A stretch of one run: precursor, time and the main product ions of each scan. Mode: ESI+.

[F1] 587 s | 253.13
         M/Z      rel_int
      129.91            8
      146.87            2
      148.83           85
      149.93            4
      162.80           10
      164.84           16
      172.83            2
      190.97            8
      192.81           38
      194.05            5
      195.06            3
      206.85           12
      208.00           64
      208.94          100
      209.88            8
      210.91           10
      233.95           11
      234.83           70
      235.94           16
      236.97           16

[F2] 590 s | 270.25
         M/Z      rel_int
      164.82           46
      165.83           42
      166.81           77
      167.85            5
      178.79           12
      180.91            9
      181.82            7
      182.84           15
      188.93            6
      208.82           13
      209.86           17
      210.86           32
      222.87            7
      223.93            6
      224.91           37
      225.94           36
      226.91           16
      250.85           66
      251.97           46
      252.92          100
      253.92           28
      254.92           17

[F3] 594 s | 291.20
         M/Z      rel_int
      114.86            7
      128.86            3
      159.03            3
      174.96            9
      184.90            4
      186.77          100
      187.81            2
      198.87            8
      228.82            3
      230.74           29
      272.02            5
      273.00           16
      273.96            4
      275.11            3

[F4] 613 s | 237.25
         M/Z      rel_int
      132.79           25
      148.84          100
      149.83            9
      150.82           10
      176.84           16
      177.99            2
      190.90            2
      191.90           54
      192.91           11
      193.92            7
      208.00            2
      218.91           18
      219.89            8
      228.02            2

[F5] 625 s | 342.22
         M/Z      rel_int
      161.93          100
      163.00            3
      282.90           10
      297.03            4
      298.03            3
      298.94            3
      305.16            3
      311.97            4
      313.10            5
      314.86            3
      319.74            3
      320.67            3
      322.97           10
      324.06           12
      324.96           13
      326.04            5
      326.93            3
      327.61            2
      331.95            2
      332.50            3
      333.01            4
      333.74            6

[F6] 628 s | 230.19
         M/Z      rel_int
      167.85            2
      170.90            4
      184.09            2
      184.92            3
      185.98          100
      186.96           10
      210.97           12
      211.94           14
      212.93           10

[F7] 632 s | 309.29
         M/Z      rel_int
      225.07            5
      247.02            3
      264.01            2
      265.05            3
      266.08            3
      267.01            3
      272.12            4
      273.07           15
      274.19            2
      278.95            6
      279.89            2
      280.96            3
      281.99            2
      287.96            2
      290.13           12
      291.05          100
      292.02           10
      299.50            3
      300.03            4
      300.69            4

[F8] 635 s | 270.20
         M/Z      rel_int
      164.92           15
      165.92           16
      166.84           30
      208.94            9
      209.94           15
      210.99           32
      212.00            8
      212.98           12
      224.98           24
      225.94           19
      226.98           20
      239.92            9
      240.94           14
      242.93            9
      248.71           10
      250.93           48
      251.97           81
      252.96          100
      253.98           34
      254.89           18
      256.09           13
      260.74           15

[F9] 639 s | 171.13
         M/Z      rel_int
       71.88            7
       98.76           46
       99.92            6
      109.93            6
      110.83           36
      112.89           40
      124.98            8
      125.93           17
      126.91           29
      127.94           11
      128.93           11
      141.95            7
      142.98           49
      143.91            7
      144.93           10
      151.90           24
      152.84          100
      153.94           26
      155.00            7
      156.00            6
      161.94            9
      170.88           14

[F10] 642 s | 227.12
         M/Z      rel_int
      128.97            7
      142.86           22
      166.95            9
      168.90          100
      169.86           11
      170.96            6
      180.98            9
      181.90            8
      183.04            6
      186.82           20
      197.00            6
      197.95            8
      198.98           20
      208.00           15
      208.92           74
      209.94           27
      210.99           23
      211.92            7
      212.88            4
      217.16            5
      218.00            5
      226.85            9

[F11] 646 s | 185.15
         M/Z      rel_int
       59.90            5
       85.84           11
      103.98           13
      124.90            4
      126.86           20
      128.94            3
      139.02            3
      140.86            6
      143.00            3
      154.96            9
      155.98            3
      156.91           18
      157.98            3
      165.94            7
      166.86          100
      167.85           30
      169.02            8
      169.92            3
      172.75            3
      174.89            3
      176.08            6
      184.86            5

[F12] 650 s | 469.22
         M/Z      rel_int
      362.07           53
      378.90           17
      381.07           24
      396.85           17
      405.92           17
      406.91           19
      408.01           36
      408.95           30
      423.99           30
      424.98           31
      425.97           16
      438.02           35
      438.85           33
      439.92           33
      441.16           14
      446.72           16
      449.93           68
      450.99          100
      452.07           45
      459.04           33
      459.81           25
      460.65           27

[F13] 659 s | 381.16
         M/Z      rel_int
      260.94           22
      320.02           20
      320.85           85
      322.15           15
      334.27           15
      336.18           15
      336.97           15
      337.71           16
      344.17           19
      350.03           26
      350.95           36
      351.96           27
      353.02           24
      359.10           21
      361.99           83
      363.00          100
      364.10           49
      366.24           16
      366.89           20
      370.98           20
      371.95           53
      372.47           16

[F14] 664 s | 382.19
         M/Z      rel_int
      301.02           16
      309.19           18
      320.94           78
      321.92           26
      337.15           38
      338.12           23
      339.01           21
      345.31           16
      350.87           23
      351.49           25
      352.03           21
      352.63           21
      353.15           18
      358.90           23
      361.06           25
      362.86          100
      363.95           66
      365.08           48
      368.61           26
      372.01           47
      372.96           30
      373.84           17

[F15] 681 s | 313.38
         M/Z      rel_int
      253.03           21
      254.09            7
      268.07            9
      268.92           12
      270.08            9
      270.80           21
      282.86           10
      283.97            7
      284.96           18
      285.94            6
      291.65            9
      292.27            8
      294.15           20
      294.96          100
      296.21           69
      297.19           12
      299.07            9
      301.96            5
      303.26           18
      303.97           47
      304.66           20
      305.36           18

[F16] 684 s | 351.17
         M/Z      rel_int
      290.95           15
      305.92           13
      306.81           15
      307.92           16
      314.01           23
      315.03           13
      315.98           13
      320.87           21
      322.98           18
      328.94           12
      330.65           17
      332.03           40
      332.98          100
      334.12           32
      335.35           19
      336.28           17
      338.39           22
      339.45           15
      340.91           24
      341.49           33
      341.99           38
      342.74           45

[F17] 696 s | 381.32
         M/Z      rel_int
      200.78           15
      218.91           19
      319.94           21
      320.88           49
      321.98           18
      335.21           12
      336.05           16
      336.96           18
      337.93           17
      349.94           23
      351.25           17
      352.11           17
      353.26           15
      356.77           10
      360.41           11
      361.01           14
      361.98           54
      362.98          100
      363.91           50
      372.12           34
      372.62           13
      373.30           11

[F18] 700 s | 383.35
         M/Z      rel_int
      322.09           11
      323.00           13
      338.04           16
      339.06           29
      340.11           21
      346.93           14
      347.91           11
      352.20           25
      353.11           17
      353.97           12
      355.02           16
      355.98           12
      356.91           12
      361.91           15
      364.00           36
      365.00          100
      366.03           73
      366.96           14
      373.03           14
      373.86           26
      374.58           19
      375.15           13

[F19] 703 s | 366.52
         M/Z      rel_int
      184.95            5
      202.96          100
      203.95            9
      204.94            3
      305.03           22
      306.08            4
      321.90            6
      329.90            5
      335.15            2
      347.03           19
      348.04            5
      349.00            2

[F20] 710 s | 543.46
         M/Z      rel_int
      363.00           19
      381.08           25
      438.93           36
      444.93           63
      446.05           23
      452.87           31
      453.99           18
      454.87           16
      455.98           39
      456.90           24
      480.93           39
      481.96           17
      482.94           30
      483.97           29
      485.01           16
      497.92           24
      498.92           29
      513.29           22
      524.00           41
      525.03          100
      526.12           58
      533.83           26

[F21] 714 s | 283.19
         M/Z      rel_int
      180.92           12
      198.92            5
      210.93            8
      222.93            7
      238.07            7
      239.03            6
      240.01            5
      252.92           13
      254.08            8
      255.03            6
      256.12            8
      261.70            5
      264.03           21
      264.92          100
      265.96           33
      266.96           22
      267.94           10
      268.94            6
      273.02            9
      273.81           21
      274.56            8
      282.89           10

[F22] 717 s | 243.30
         M/Z      rel_int
      128.91            6
      182.88          100
      183.96            8
      184.96            5
      197.06            5
      198.06            7
      199.02            6
      200.03            6
      200.91           20
      212.89            7
      214.01            5
      215.00           13
      215.91            8
      224.04            4
      224.85           81
      225.95           37
      227.08           16
      228.78            6
      230.81            6
      233.28           10
      234.04           18
      234.99            5

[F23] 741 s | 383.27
         M/Z      rel_int
      323.01           12
      337.99           24
      338.91           25
      339.92           25
      352.96           16
      354.04           21
      355.08           17
      360.45            8
      361.37           14
      362.85           18
      364.07           87
      365.02          100
      366.13           60
      367.07           21
      367.96           15
      368.59           24
      369.40           15
      370.12           24
      372.91           35
      373.80           91
      374.93           45
      383.48            9

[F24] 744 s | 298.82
         M/Z      rel_int
      135.95           14
      169.05            9
      227.04           16
      238.11            8
      239.01           11
      253.07           10
      254.01           19
      255.01           11
      268.08           12
      269.01            9
      270.09           16
      271.04           15
      271.98            9
      276.86           12
      280.00           64
      280.95          100
      282.10           24
      283.86            9
      288.89           23
      289.77           32
      290.72            9
      298.96           16

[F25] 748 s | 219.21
         M/Z      rel_int
       94.79            7
      116.91           34
      120.00           12
      130.01            5
      132.85           30
      142.91            6
      158.91           39
      160.90           19
      172.98            8
      174.06            5
      174.95           48
      175.94          100
      176.97           41
      188.86           13
      189.97            6
      191.04           36
      192.05            8
      200.01           11
      200.86          100
      202.02           19
      203.05           36
      218.89            6

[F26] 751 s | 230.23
         M/Z      rel_int
       69.92            5
      113.98            4
      115.94            3
      128.97            3
      154.91            3
      167.99            2
      170.94            6
      172.98            2
      184.07            3
      184.91           10
      185.99          100
      186.93           18
      188.03            3
      188.94            5
      201.00            5
      202.02            3
      202.97            6
      210.94           23
      211.95           42
      212.91           31
      214.02            4
      220.51            2

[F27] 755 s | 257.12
         M/Z      rel_int
      129.00            9
      155.00           13
      184.94           16
      196.95           17
      199.04            6
      211.04           11
      212.02            8
      212.91           18
      214.05           11
      214.93           11
      215.96            5
      226.99           10
      227.97            7
      229.02           11
      229.96            7
      238.00           35
      238.92          100
      240.06           41
      241.10           15
      247.73           11
      249.02            6
      256.96            9

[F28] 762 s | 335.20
         M/Z      rel_int
      198.93            7
      203.04           10
      244.99           13
      261.05           13
      263.06            8
      273.01           10
      274.95           44
      289.09           10
      290.00           12
      290.97           15
      292.06           10
      303.99            9
      304.54            9
      305.07           15
      307.15            8
      313.22            9
      316.06           20
      316.93          100
      318.04           20
      320.06           10
      325.28           12
      325.93           12

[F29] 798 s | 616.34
         M/Z      rel_int
      453.02            2
      525.01            2
      526.07            2
      526.97            2
      534.88            2
      543.20            7
      544.20            4
      554.91            5
      556.07            6
      557.13          100
      558.16           39
      570.94            3
      571.95            3
      572.90            2
      586.24            2
      596.92           10
      598.00           15
      599.00            9
      601.20            2

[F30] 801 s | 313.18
         M/Z      rel_int
       94.95            9
      252.12            7
      252.95           26
      257.19           12
      267.03            8
      268.04           10
      269.02           17
      270.04           13
      270.87           27
      282.09           13
      283.02           22
      283.93           13
      285.10           20
      285.92            7
      290.89           10
      291.78           15
      294.02           27
      294.90          100
      296.15          100
      297.20           12
      303.25           11
      303.96           11

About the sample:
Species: Amycolatopsis
MS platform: LTQ FT
Sample: material: microbial culture; method: flow-probe liquid microjunction sampling, LTQ FT, MS1
Title: 40 Microbial Strains Worldwide Real-Time Metabolomics Using Flow-Probe Raw Thermo Files
Repository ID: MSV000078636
